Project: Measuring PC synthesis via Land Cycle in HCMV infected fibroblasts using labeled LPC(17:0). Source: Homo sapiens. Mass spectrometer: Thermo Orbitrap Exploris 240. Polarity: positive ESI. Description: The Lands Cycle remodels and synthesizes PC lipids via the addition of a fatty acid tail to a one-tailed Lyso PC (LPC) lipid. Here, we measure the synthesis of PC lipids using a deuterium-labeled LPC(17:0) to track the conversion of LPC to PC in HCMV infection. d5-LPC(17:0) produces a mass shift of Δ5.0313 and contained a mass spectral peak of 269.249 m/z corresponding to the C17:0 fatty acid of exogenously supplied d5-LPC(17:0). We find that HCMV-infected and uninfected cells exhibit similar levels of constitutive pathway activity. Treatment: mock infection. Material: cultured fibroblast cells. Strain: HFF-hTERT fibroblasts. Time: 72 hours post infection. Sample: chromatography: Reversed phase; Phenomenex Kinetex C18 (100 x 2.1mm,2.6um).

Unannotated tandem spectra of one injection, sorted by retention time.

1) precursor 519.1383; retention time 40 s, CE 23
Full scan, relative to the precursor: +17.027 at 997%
strong (>30%): 60.0487 113.9465 143.9074 197.1560 274.1186 281.0515 299.0622 415.0353

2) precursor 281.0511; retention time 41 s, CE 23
strong (>30%): 58.0838 129.8503 137.1710 151.8796 270.7238 281.0504

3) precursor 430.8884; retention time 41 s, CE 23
strong (>30%): 202.0959 360.0282 361.0258
medium (5-30%): 248.2054

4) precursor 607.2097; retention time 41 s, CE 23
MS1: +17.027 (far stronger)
strong (>30%): 73.9782 88.9781 167.1680 396.0634 558.1316

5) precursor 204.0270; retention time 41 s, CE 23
strong (>30%): 204.0270
medium (5-30%): 158.0294 160.8080 202.0888

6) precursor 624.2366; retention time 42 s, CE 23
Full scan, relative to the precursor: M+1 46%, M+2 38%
strong (>30%): 88.9783 219.9557 318.1136 339.3292 421.9276 489.1921

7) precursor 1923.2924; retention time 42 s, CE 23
strong (>30%): 198.0741 283.3624 678.5831 1692.6704

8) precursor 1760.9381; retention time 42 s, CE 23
strong (>30%): 214.6277 229.2842 254.2464 296.2845 436.7211 680.9520

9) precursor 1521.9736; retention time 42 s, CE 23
strong (>30%): 1521.9645
medium (5-30%): 155.0044 341.1635 451.7288 495.0672 537.9503 694.7720 694.8541 1138.2429 1191.5551 1283.2828

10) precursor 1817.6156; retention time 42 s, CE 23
strong (>30%): 160.2542 465.5791 532.7437 650.0507 799.5562 1653.7067

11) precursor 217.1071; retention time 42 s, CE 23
strong (>30%): 155.0704 217.1062
medium (5-30%): 158.9681 159.9237 215.1322

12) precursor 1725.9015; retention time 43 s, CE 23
strong (>30%): 197.4112 202.0658 249.9113 415.5526 457.8689 799.0789

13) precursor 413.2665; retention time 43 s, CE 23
strong (>30%): 413.2672
medium (5-30%): 58.3261 85.6290 109.8621 124.3308 173.4154 392.2433

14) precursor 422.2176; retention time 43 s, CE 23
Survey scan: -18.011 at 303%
strong (>30%): 56.9355 69.8871 241.7286 400.3118

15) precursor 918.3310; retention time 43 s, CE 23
strong (>30%): 102.9676 107.9666 110.9690 129.9400 172.9491 372.3018 386.8336 574.5638

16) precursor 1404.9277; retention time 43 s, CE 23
strong (>30%): 163.8741 171.8916 276.8168 291.3650 451.9984 467.9803 574.6487 836.6965 1163.4175

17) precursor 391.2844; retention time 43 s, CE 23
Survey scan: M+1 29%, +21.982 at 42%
strong (>30%): 73.0259 187.1602 223.1452 327.1728

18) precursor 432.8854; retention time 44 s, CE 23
strong (>30%): 58.8901 87.0052 90.0520 202.0656

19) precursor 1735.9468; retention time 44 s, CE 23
strong (>30%): 192.9507 210.8021 262.9625 300.6785 426.4865 548.8053 896.3371 1354.4137 1515.4625 1722.7924

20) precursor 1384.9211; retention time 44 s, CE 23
strong (>30%): 322.1881 366.7024 453.2547 643.7731 753.7977 939.6738 1114.9586 1349.3032

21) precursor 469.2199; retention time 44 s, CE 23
strong (>30%): 84.8795 469.2201
medium (5-30%): 71.0216 95.8759 261.8247

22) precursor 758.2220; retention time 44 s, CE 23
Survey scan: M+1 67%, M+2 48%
strong (>30%): 281.0510 299.0616 355.0702 359.0289 415.0369 429.0886 503.1065
medium (5-30%): 149.0450 167.0559 203.0851 221.0850 225.0431 239.0950 295.1036 341.0180
weak (<5%): 113.9646 285.9131 292.9066 294.9307 302.2747 312.9048 429.1237

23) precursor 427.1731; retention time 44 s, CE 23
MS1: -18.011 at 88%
strong (>30%): 427.1721
medium (5-30%): 57.9278 106.9082 248.1869 271.7885 315.2943 393.0027

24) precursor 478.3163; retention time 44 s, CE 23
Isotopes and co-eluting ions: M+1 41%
strong (>30%): 104.0841 106.9842 116.9852 118.9358 408.9250

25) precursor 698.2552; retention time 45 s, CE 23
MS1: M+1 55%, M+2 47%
strong (>30%): 93.9262 140.8632 221.0842 221.1581 239.0948 286.9566 295.1031 327.0370 369.1228 525.0179
medium (5-30%): 201.0704

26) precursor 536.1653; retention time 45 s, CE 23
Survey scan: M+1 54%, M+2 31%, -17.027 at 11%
strong (>30%): 281.0515 299.0620 415.0362 503.1065
medium (5-30%): 158.0737 241.1903 334.1248 361.3488 518.0948 529.5242

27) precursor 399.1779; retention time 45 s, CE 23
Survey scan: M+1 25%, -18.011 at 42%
strong (>30%): 399.1778
weak (<5%): 74.0355 126.8820 180.8116

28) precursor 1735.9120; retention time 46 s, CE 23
strong (>30%): 150.1553 389.9783 545.7171 557.8796 713.7825 1222.7844 1419.9674 1667.7343

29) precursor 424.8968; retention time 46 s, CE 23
strong (>30%): 50.4169 56.2225 77.4136 78.2801 82.7466 138.2673

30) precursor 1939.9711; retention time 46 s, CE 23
strong (>30%): 154.6546 191.2093 370.4026 422.2333 547.3751 650.4443 1790.6282

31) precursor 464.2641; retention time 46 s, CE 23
strong (>30%): 65.9561 82.9000 88.9694 187.0869 249.0386 403.6890 429.1375

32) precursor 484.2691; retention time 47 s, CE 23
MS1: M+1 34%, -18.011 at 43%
strong (>30%): 61.9649 67.1936 119.3410 122.0009 137.4153 157.5748 165.6817 182.5012 190.4085 197.6712 378.5775 484.2745

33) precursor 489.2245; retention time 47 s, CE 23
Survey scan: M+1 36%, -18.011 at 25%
strong (>30%): 489.2245
medium (5-30%): 115.0132 154.9193 406.3307 461.5398 465.4993

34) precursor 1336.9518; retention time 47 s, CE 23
strong (>30%): 156.9303 156.9392 181.1022 322.8953 342.6932 397.8978 475.8033 479.1035 1103.0156

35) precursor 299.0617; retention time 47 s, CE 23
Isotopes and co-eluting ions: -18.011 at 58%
strong (>30%): 156.1812 195.2156 299.0624

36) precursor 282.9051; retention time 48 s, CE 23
strong (>30%): 68.9731 68.9756 70.9155 73.0834 93.0243 150.1510 166.2078

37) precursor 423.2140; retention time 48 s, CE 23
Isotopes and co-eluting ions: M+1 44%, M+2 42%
strong (>30%): 423.2133
medium (5-30%): 50.4180 53.8859 60.6191 67.1169 91.0181 168.4794

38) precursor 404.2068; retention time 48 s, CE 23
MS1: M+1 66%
strong (>30%): 81.8720 148.9169 174.8988 188.9420 228.2745

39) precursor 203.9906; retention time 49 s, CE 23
strong (>30%): 203.9905
medium (5-30%): 60.0783 87.9816 88.9780

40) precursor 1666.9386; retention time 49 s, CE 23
strong (>30%): 261.5727 471.6452 1356.5988

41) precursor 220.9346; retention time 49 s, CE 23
strong (>30%): 90.9766
medium (5-30%): 84.0455 88.9781 148.0020 193.1221

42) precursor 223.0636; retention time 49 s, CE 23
strong (>30%): 223.0637
medium (5-30%): 52.8988 88.0022 113.8566 118.9786 127.0674 220.8334

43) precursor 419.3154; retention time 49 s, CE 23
strong (>30%): 56.9148 64.0751 84.1140 125.8349 142.0463

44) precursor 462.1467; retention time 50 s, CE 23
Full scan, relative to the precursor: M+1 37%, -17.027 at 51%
strong (>30%): 51.9303 51.9996 83.1142 93.8731 118.0091 242.1925 328.4008 449.3681

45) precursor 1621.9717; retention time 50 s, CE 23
strong (>30%): 1621.9636
medium (5-30%): 204.4898 301.8634 414.3717 553.8665 623.4563 753.8101 1179.4955 1407.8540

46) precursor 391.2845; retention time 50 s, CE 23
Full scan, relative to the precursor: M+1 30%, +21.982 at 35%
strong (>30%): 50.1378 51.0916 65.3855 69.7371 77.4196 90.4968 102.2204 130.1278 134.5182 144.6330 148.2049 157.5388 161.2874 220.0843 244.0720 384.4903

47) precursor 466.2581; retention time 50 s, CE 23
strong (>30%): 56.3917 64.1485 66.7543 71.6705 74.7420 83.4994 87.5829 103.9529 155.4510 159.4995 172.8164 253.5119

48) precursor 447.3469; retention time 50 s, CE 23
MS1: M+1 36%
strong (>30%): 89.8641 202.0655 205.8142 295.1652 313.9850 415.2636 415.4391 429.1474

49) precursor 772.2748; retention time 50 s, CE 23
strong (>30%): 88.9781 134.9029 196.2447 248.2170 263.1059 320.8186 337.7680 513.4604 663.0635 685.5020

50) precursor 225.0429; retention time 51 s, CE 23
strong (>30%): 225.0429
medium (5-30%): 148.1667 193.7885

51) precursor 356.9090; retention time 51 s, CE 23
strong (>30%): 182.1132 254.2226 302.1428

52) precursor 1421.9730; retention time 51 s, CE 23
strong (>30%): 1421.9746
medium (5-30%): 208.7713 240.1769 400.4411 497.2522 581.5160 638.3944 722.0302 787.6247 1011.3806 1187.8842 1276.4377

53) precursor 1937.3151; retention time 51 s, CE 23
strong (>30%): 164.1278 180.3890 183.4095 197.5462 200.0007 217.0812 829.3525 1336.0496 1381.9205 1451.0466 1799.8383

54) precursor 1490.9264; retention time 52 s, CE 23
strong (>30%): 225.2178 279.8507 426.5110 515.5214 861.0505

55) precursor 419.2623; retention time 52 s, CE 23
strong (>30%): 55.8264 60.1431 97.1777 109.9932 148.7490 256.0161 386.5320

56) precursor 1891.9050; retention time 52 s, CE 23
strong (>30%): 150.3264 164.0613 179.9315 207.8309 224.1911 253.1417 253.9031 263.1465 272.1202 311.0952 373.0040 388.0370 404.1121 416.8481 1015.1443 1470.8901 1688.9742

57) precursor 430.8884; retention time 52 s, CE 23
strong (>30%): 58.9798 72.9101 85.9984 97.9186 115.0318 202.0654 360.0275 361.0258

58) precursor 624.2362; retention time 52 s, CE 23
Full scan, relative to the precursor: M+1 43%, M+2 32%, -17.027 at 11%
strong (>30%): 203.0851
medium (5-30%): 204.8721 238.7800 239.0952 254.1554 362.0704 380.7896 399.7704 546.1443

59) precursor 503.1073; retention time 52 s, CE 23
strong (>30%): 281.0513 299.0611 415.0369
medium (5-30%): 84.9202 146.9234 148.1211 338.8485

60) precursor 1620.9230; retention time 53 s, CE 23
strong (>30%): 164.8857 193.0061 198.0791 215.4136 220.3188 241.6751 269.3525 301.9216 335.7587 379.1842 549.6859 588.3679 601.3096 1122.9124 1570.4028

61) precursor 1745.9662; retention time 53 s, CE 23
strong (>30%): 157.4194 207.6322 208.9775 222.0835 234.1213 253.7966 284.0134 287.9239 381.6592 468.5158 789.3644 1094.5503 1472.3920 1672.8424 1692.5897 1720.0914

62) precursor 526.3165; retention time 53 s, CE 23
strong (>30%): 70.8780 169.9060 173.9292 280.0351 309.0630 457.1372 483.9065

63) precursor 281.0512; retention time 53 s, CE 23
strong (>30%): 128.9000 281.0512
medium (5-30%): 58.9808
